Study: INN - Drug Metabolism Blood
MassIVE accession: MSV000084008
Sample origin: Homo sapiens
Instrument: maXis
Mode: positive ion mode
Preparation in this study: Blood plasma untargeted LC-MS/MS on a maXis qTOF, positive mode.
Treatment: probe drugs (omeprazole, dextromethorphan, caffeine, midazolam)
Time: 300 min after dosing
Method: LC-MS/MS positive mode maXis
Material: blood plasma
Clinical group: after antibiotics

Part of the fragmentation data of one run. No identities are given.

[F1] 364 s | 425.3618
#mass	Relative intensity
425.363	999
407.381	47
407.340	72
367.156	45
343.804	43
331.189	90
309.195	92
308.909	45
279.221	70
264.931	52
243.854	77
232.022	61
225.180	52
195.100	72
179.066	72
132.991	47

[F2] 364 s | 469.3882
#mass	Relative intensity
469.384	999
467.831	64
467.250	69
467.203	54
463.769	41
462.921	108
433.391	118
427.319	79
415.401	51
396.008	59
303.074	56
284.818	90
283.129	74
254.057	77
253.106	69
244.846	56
242.845	90
223.167	67
221.125	87
205.104	77
90.973	100

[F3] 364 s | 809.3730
#mass	Relative intensity
807.561	310
807.493	113
806.577	521
805.592	133
775.360	89
765.388	94
763.382	159
746.782	100
645.443	96
643.495	89
641.474	624
617.421	102
563.040	79
386.307	102
361.235	275
301.220	107
247.019	81
186.082	96
185.082	161
184.073	999
115.966	81
101.072	85

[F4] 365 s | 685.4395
#mass	Relative intensity
685.435	999
653.432	160
602.485	61
495.371	87
479.361	72
466.197	110
460.336	82
441.296	63
392.269	68
392.206	106
391.199	129
388.187	72
374.097	72
371.116	76
355.198	70
351.811	61
339.049	78
311.301	78
299.265	175
295.042	78
242.139	65
199.038	61

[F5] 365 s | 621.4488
#mass	Relative intensity
621.450	31
619.492	999
618.482	27
340.253	80
339.252	311
337.236	27

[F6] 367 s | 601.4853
#mass	Relative intensity
601.478	999
599.465	767
599.373	25
599.296	18
598.450	18
581.508	27
580.502	75
562.489	41
562.365	19
454.337	19
321.245	34
319.222	34
318.222	19
300.263	20
299.256	63
283.260	24
282.251	28
281.246	53
221.199	26
155.080	20
141.033	23
83.087	17

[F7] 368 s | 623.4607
#mass	Relative intensity
623.460	198
621.882	38
621.825	24
621.498	224
621.446	84
620.497	999
619.492	61
605.459	24
540.001	82
477.987	30
343.223	35
341.214	32
340.254	152
339.254	145
339.203	25
323.203	21
267.940	24

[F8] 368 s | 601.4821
#mass	Relative intensity
601.478	999
599.465	739
580.500	85
563.491	22
562.481	35
556.785	23
434.854	21
365.284	20
322.236	24
321.245	44
319.225	30
301.265	32
300.264	42
300.214	23
299.258	70
283.253	20
282.250	31
281.246	28
225.198	20
193.167	21
189.116	20
97.099	26

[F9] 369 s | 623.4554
#mass	Relative intensity
623.459	130
621.496	259
621.446	117
620.493	999
620.393	20
619.497	71
558.015	49
540.002	74
477.992	41
455.986	20
415.976	27
413.981	22
371.973	23
343.219	53
340.256	85
339.253	153
331.951	31
269.934	21
269.254	21
247.932	20
221.189	22
172.122	20

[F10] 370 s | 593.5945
#mass	Relative intensity
593.599	999
591.457	803
561.473	148
451.395	80
343.231	94
339.251	228
328.344	158
327.339	514
319.220	184
315.191	140
311.325	170
310.310	815
309.329	601
300.267	108
299.262	318
297.249	104
281.246	340
263.237	342
211.107	88
161.135	88
156.148	84
97.111	88

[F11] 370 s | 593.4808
#mass	Relative intensity
593.479	865
591.455	664
590.444	93
577.473	144
576.450	110
547.331	89
339.254	248
338.242	93
337.237	110
334.281	102
328.343	130
327.340	302
311.316	355
310.311	999
309.325	185
299.255	114
281.250	408
279.232	158
263.232	118
229.190	85
175.151	85
123.115	108

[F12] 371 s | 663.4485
#mass	Relative intensity
663.454	999
661.432	222
645.481	76
626.426	93
625.473	162
625.428	226
624.463	140
623.458	164
608.393	378
607.390	234
552.320	129
551.328	312
550.415	80
496.275	130
495.263	325
439.206	99
383.135	119
379.179	78
179.048	82
166.171	88
137.055	86
80.945	97

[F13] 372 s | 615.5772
#mass	Relative intensity
615.581	999
613.464	71
611.295	61
590.411	51
581.430	59
341.178	48
340.251	68
340.158	56
339.251	855
339.162	97
337.236	228
337.174	87
337.152	74
321.240	53
320.222	44
281.248	126
279.235	147
269.963	51
229.153	47
189.112	54
161.131	51
157.157	47

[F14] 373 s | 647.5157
#mass	Relative intensity
647.520	999
645.496	311
645.444	371
644.430	128
628.422	115
613.397	90
611.493	90
609.487	156
560.335	90
548.263	87
436.395	87
391.201	120
367.298	161
339.258	123
312.137	87
296.869	142
280.205	90
201.165	90
199.114	93
189.003	104
133.100	115
133.079	96

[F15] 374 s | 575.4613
#mass	Relative intensity
575.468	999
573.505	122
573.448	174
573.386	80
561.494	270
560.479	50
559.478	192
544.472	52
543.482	166
541.464	91
533.492	54
525.464	66
437.196	48
416.388	56
401.380	46
383.013	44
321.241	70
317.260	57
317.123	47
281.247	64
251.198	53
245.229	49

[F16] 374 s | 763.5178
#mass	Relative intensity
760.595	136
692.473	69
681.386	67
664.319	63
663.496	65
646.437	94
642.479	65
626.518	77
625.414	174
620.396	69
609.678	71
601.479	126
599.466	329
532.210	84
451.535	84
411.770	115
403.725	65
378.795	86
299.020	84
279.849	63
184.076	174
101.070	999

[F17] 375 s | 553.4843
#mass	Relative intensity
551.752	61
551.631	445
551.350	75
550.628	999
550.467	84
536.519	67
536.474	66
535.466	91
518.478	197
517.460	260
502.485	61
499.448	60
490.469	112
489.471	346
296.259	103
277.295	58
195.788	93
190.922	52
169.096	55
141.130	52
131.087	51
123.115	66

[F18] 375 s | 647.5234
#mass	Relative intensity
647.531	999
645.501	216
645.453	220
620.438	73
617.129	89
601.187	80
487.419	71
446.871	67
370.847	69
367.278	125
339.164	80
333.193	82
330.241	71
323.150	96
311.234	69
291.160	85
255.212	76
225.122	65
190.907	73
158.963	65
133.067	82
82.944	82

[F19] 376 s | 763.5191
#mass	Relative intensity
716.865	99
696.397	69
664.089	99
646.434	67
645.453	109
643.417	87
625.520	69
621.539	69
603.477	83
601.485	205
600.464	73
599.473	253
447.109	67
430.910	65
409.880	67
341.202	85
301.215	73
284.815	73
184.075	255
104.109	101
102.076	85
101.071	999

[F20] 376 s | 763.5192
#mass	Relative intensity
761.579	214
760.573	254
759.596	86
718.323	66
701.932	68
645.452	242
601.475	238
600.477	66
599.468	162
597.442	88
593.400	68
474.817	80
439.202	72
319.219	70
301.216	108
274.196	112
221.119	96
200.954	80
184.074	294
102.124	82
101.070	999
100.114	164

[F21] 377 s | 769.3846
#mass	Relative intensity
767.554	56
765.366	64
748.397	47
703.361	52
664.954	49
623.463	52
605.861	49
604.503	70
603.493	294
602.486	305
601.479	999
600.468	56
599.470	269
555.255	57
367.302	49
343.759	45
322.230	46
321.239	64
309.211	56
247.977	46
191.900	47
184.052	67

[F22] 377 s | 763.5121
#mass	Relative intensity
761.503	93
761.321	108
760.611	87
759.568	85
665.864	85
664.317	78
646.444	118
645.434	118
607.405	78
601.481	184
599.466	106
597.461	85
596.420	129
485.021	87
479.336	85
478.857	85
280.040	91
274.892	76
205.037	85
186.077	82
185.078	82
101.070	999

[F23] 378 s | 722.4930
#mass	Relative intensity
703.452	26
687.426	22
686.434	305
685.437	999
664.459	47
663.452	111
607.397	53
551.330	29
495.271	47
361.275	37

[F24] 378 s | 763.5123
#mass	Relative intensity
759.583	147
676.378	91
649.470	136
646.455	80
645.453	173
643.480	80
624.504	101
620.526	91
603.433	72
601.474	171
599.458	268
556.783	80
482.256	78
432.055	74
385.277	72
319.226	101
265.949	83
250.876	76
185.075	103
184.079	140
140.902	74
101.071	999

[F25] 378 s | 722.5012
#mass	Relative intensity
687.439	40
686.436	317
685.435	999
665.489	28
664.448	28
663.455	108
607.394	43
551.321	52
495.265	24
361.279	21

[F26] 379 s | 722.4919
#mass	Relative intensity
720.357	27
687.444	37
686.435	300
685.436	999
663.453	125
608.394	38
607.386	62
581.453	32
551.325	41
495.263	35
439.202	31
364.262	26
361.273	22

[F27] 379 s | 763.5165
#mass	Relative intensity
761.951	67
761.776	57
760.571	62
759.562	82
645.448	58
625.417	75
601.481	108
599.455	159
597.450	74
572.030	54
409.014	71
327.061	61
323.930	65
322.246	58
321.246	64
319.887	52
284.814	70
184.071	214
167.141	57
101.071	999
99.118	75
82.947	58

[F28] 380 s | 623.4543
#mass	Relative intensity
623.461	999
621.907	96
621.837	91
621.442	552
621.364	132
620.496	272
620.435	166
602.491	76
558.014	91
540.004	325
477.986	93
405.371	76
344.229	225
343.221	678
341.207	253
339.253	128
323.196	111
289.943	91
225.931	87
222.155	96
204.025	79
162.013	87

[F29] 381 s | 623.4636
#mass	Relative intensity
623.464	999
621.632	86
621.508	215
621.450	274
620.535	73
620.487	252
606.593	80
577.484	77
558.023	93
540.000	162
505.449	66
478.974	86
414.991	75
351.954	162
343.223	613
342.210	86
341.195	70
325.207	110
324.202	72
323.192	112
310.011	63
190.909	70

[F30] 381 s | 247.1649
#mass	Relative intensity
235.893	28
206.143	30
165.116	115
148.087	34
125.089	89
124.087	999
80.947	118
77.899	54

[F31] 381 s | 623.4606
#mass	Relative intensity
623.457	999
621.890	63
621.500	132
621.444	309
620.498	90
620.431	87
605.462	60
540.998	69
540.007	193
455.985	84
413.973	91
393.974	70
344.225	100
343.221	605
341.209	151
339.256	81
311.956	71
285.239	59
284.915	62
284.816	70
229.925	77
148.008	59

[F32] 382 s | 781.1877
#mass	Relative intensity
781.188	999
778.572	31
765.423	33
718.989	32
645.465	42
643.427	38
601.468	43
597.484	39
446.121	35
445.115	44
429.122	31
374.109	56
373.100	53
371.098	83
357.070	125
356.077	60
299.066	45
297.096	31
282.069	38
207.035	35
184.075	287
149.049	45

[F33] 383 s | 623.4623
#mass	Relative intensity
623.462	999
621.579	62
621.506	92
621.439	126
620.483	177
620.441	110
558.016	84
541.016	67
540.005	287
477.985	93
455.980	111
449.735	62
407.031	51
393.972	73
387.994	52
344.221	107
343.224	484
340.253	67
325.214	67
299.123	60
293.823	60
284.827	73

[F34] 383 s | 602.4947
#mass	Relative intensity
600.524	260
600.482	323
600.458	267
599.469	999
599.410	228
583.394	236
561.971	244
463.337	267
437.190	228
433.033	252
392.875	362
362.914	252
351.119	283
344.773	236
322.236	519
321.238	811
319.227	386
301.207	503
283.256	252
206.875	401
195.111	236
149.137	386

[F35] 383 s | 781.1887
#mass	Relative intensity
781.188	999
722.484	23
647.468	21
447.122	38
446.120	39
445.129	25
431.085	52
430.097	31
373.102	44
372.099	44
371.102	85
358.057	20
357.079	22
356.071	37
355.067	51
300.058	28
299.068	29
297.084	22
223.061	23
184.074	223
116.107	39
90.995	23

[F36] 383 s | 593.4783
#mass	Relative intensity
593.474	999
591.481	111
591.330	118
533.497	138
339.245	308
327.340	150
321.237	91
317.209	140
311.316	209
310.311	374
299.265	251
298.236	89
297.239	150
281.244	143
279.226	177
264.248	101
235.249	96
141.122	96
135.115	91
133.104	93
131.093	111
82.945	130

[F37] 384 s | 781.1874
#mass	Relative intensity
781.187	999
779.216	44
738.354	50
736.309	43
670.622	44
615.439	44
597.491	65
505.112	43
504.107	43
421.231	47
372.108	76
371.105	181
357.072	73
353.053	48
342.015	54
299.061	41
282.057	57
278.144	47
244.845	43
223.075	62
184.074	535
175.037	40

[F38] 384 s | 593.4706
#mass	Relative intensity
593.477	999
591.459	181
561.484	209
555.476	162
490.788	149
430.705	127
343.227	136
339.258	247
329.346	146
327.330	406
310.316	545
297.242	165
291.063	127
281.250	406
263.241	216
251.238	130
245.225	136
235.245	127
181.119	124
175.007	127
162.030	136
97.098	130

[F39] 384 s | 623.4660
#mass	Relative intensity
623.459	507
621.503	363
621.448	86
620.496	999
620.445	63
619.494	89
602.025	47
558.019	33
541.027	38
540.010	96
488.810	31
475.994	79
455.994	53
415.971	56
345.150	38
344.229	101
343.224	387
340.259	105
339.252	56
331.955	32
225.937	30
80.949	39

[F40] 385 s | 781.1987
#mass	Relative intensity
781.195	999
770.507	88
645.456	138
643.440	130
617.491	125
597.476	105
495.289	92
445.060	77
417.037	77
371.114	81
357.069	79
342.025	94
341.893	86
302.063	101
281.055	123
254.837	81
210.995	79
186.064	75
185.075	86
184.074	755
165.081	86
158.965	90

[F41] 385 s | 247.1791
#mass	Relative intensity
242.976	45
224.871	39
206.855	43
189.110	31
148.091	172
147.985	53
125.089	74
124.087	999
83.060	54
80.948	56

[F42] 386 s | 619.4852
#mass	Relative intensity
619.491	999
617.475	49
617.402	21
616.579	27
616.455	31
614.013	22
604.606	17
558.036	18
540.011	106
493.521	19
466.334	16
413.981	22
351.962	41
344.220	17
343.225	83
340.251	45
339.252	215
321.247	16
319.215	21
285.826	18
227.922	15
146.900	16

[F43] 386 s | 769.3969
#mass	Relative intensity
729.334	68
704.431	66
652.519	95
637.427	74
629.549	70
629.517	66
623.449	74
604.507	97
603.502	136
602.560	117
602.488	406
601.483	999
601.289	74
600.468	76
515.791	101
489.360	66
403.033	72
321.241	284
302.218	70
226.948	68
184.075	101
158.963	82

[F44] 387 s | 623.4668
#mass	Relative intensity
623.464	712
621.918	114
621.488	257
621.195	110
620.497	999
619.486	103
602.332	83
589.754	96
558.010	217
541.005	150
540.008	466
477.969	90
399.104	80
393.973	103
344.226	311
343.223	942
340.252	119
339.250	201
289.947	72
281.250	81
270.916	83
148.006	80

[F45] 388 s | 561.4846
#mass	Relative intensity
561.486	999
559.513	467
559.390	65
544.465	77
544.396	46
543.490	140
528.484	46
498.247	54
477.195	55
449.381	54
418.380	54
417.377	97
382.757	48
311.319	46
307.230	46
293.246	104
284.818	48
277.294	48
263.238	84
242.850	46
185.889	50
161.132	47

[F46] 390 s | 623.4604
#mass	Relative intensity
623.464	999
621.942	114
621.487	152
621.450	211
620.512	172
558.012	239
540.011	182
478.984	122
477.992	194
475.994	196
414.957	182
413.971	122
345.230	144
344.227	413
343.221	994
331.958	137
326.219	196
290.933	129
269.938	132
208.968	109
175.037	124
80.948	137

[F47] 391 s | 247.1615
#mass	Relative intensity
231.126	22
206.142	44
206.115	27
163.963	26
125.091	127
124.087	999
80.947	78

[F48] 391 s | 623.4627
#mass	Relative intensity
623.467	311
621.506	86
621.459	75
621.413	77
620.499	135
540.001	126
477.987	82
475.716	47
455.988	46
415.984	53
393.979	73
344.221	56
343.222	999
341.208	41
339.255	44
325.211	75
285.952	60
284.815	47
264.268	56
227.927	69
216.922	42
190.980	45

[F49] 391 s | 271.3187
#mass	Relative intensity
271.319	999
254.261	478
234.974	285
189.999	168
187.992	285
132.974	210

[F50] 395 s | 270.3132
#mass	Relative intensity
266.975	288
254.247	457
186.223	999

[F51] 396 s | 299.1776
#mass	Relative intensity
283.288	702
255.133	594
234.985	459
216.954	729
212.822	945
169.163	999
162.907	621
90.975	945

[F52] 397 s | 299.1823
#mass	Relative intensity
299.185	999
184.893	98
184.838	90
175.036	165

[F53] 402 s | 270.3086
#mass	Relative intensity
215.096	535
203.059	521
186.217	999
133.962	239

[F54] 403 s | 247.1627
#mass	Relative intensity
206.138	102
189.113	150
165.114	64
148.084	33
131.937	36
125.091	28
124.125	67
124.087	999
80.948	38

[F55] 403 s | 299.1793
#mass	Relative intensity
297.094	484
283.185	999
282.275	605
255.158	636
255.132	999
200.200	908
184.887	878
158.965	817

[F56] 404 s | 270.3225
#mass	Relative intensity
228.947	311
228.772	311
195.141	405
186.223	999
181.075	349
134.016	188

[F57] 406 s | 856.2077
#mass	Relative intensity
856.211	999
853.559	101
853.101	146
852.249	101
700.839	101
673.522	82
609.623	89
580.380	115
531.905	89
474.968	82
446.097	99
419.057	89
407.962	87
357.072	118
355.874	89
355.073	118
306.238	89
285.003	82
196.866	94
190.901	106
90.976	129
80.947	179

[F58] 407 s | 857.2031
#mass	Relative intensity
857.210	665
855.206	999
797.512	48
721.456	53
628.987	54
600.632	54
572.314	53
531.083	50
509.094	50
484.781	50
459.775	60
459.242	54
453.100	54
446.116	83
403.726	50
384.831	68
358.407	92
354.979	53
315.061	54
289.148	51
216.927	51
180.867	50

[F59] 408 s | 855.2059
#mass	Relative intensity
855.211	999
853.384	118
623.125	104
622.754	113
620.470	104
590.634	124
535.166	147
463.838	104
446.124	144
373.099	173
372.102	271
371.100	600
356.060	173
352.809	115
335.103	124
300.871	101
285.010	159
282.064	124
267.003	167
223.061	115
216.922	159
116.104	98

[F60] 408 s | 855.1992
#mass	Relative intensity
855.194	999
790.602	112
582.882	121
576.691	103
521.797	121
518.730	103
507.817	115
445.125	159
407.334	103
397.202	100
384.983	125
383.918	100
372.108	171
356.070	121
348.931	125
342.743	106
306.822	134
301.217	187
298.923	100
297.086	140
267.997	115
80.948	134

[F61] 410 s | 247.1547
#mass	Relative intensity
206.140	81
194.873	57
166.099	68
165.112	45
149.093	85
148.089	111
132.857	39
131.940	54
125.089	67
124.087	999
80.948	144

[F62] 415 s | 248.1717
#mass	Relative intensity
206.143	56
189.112	99
182.898	20
148.089	51
124.087	999
80.947	114

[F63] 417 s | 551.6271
#mass	Relative intensity
551.627	999
549.395	81
481.322	90
435.305	126
383.000	92
365.024	73
332.854	81
329.178	98
321.172	109
299.129	84
298.349	204
282.286	73
269.143	90
238.174	76
216.924	134
190.902	154
188.943	84
186.892	78
157.001	137
135.000	90
83.085	92
80.947	176
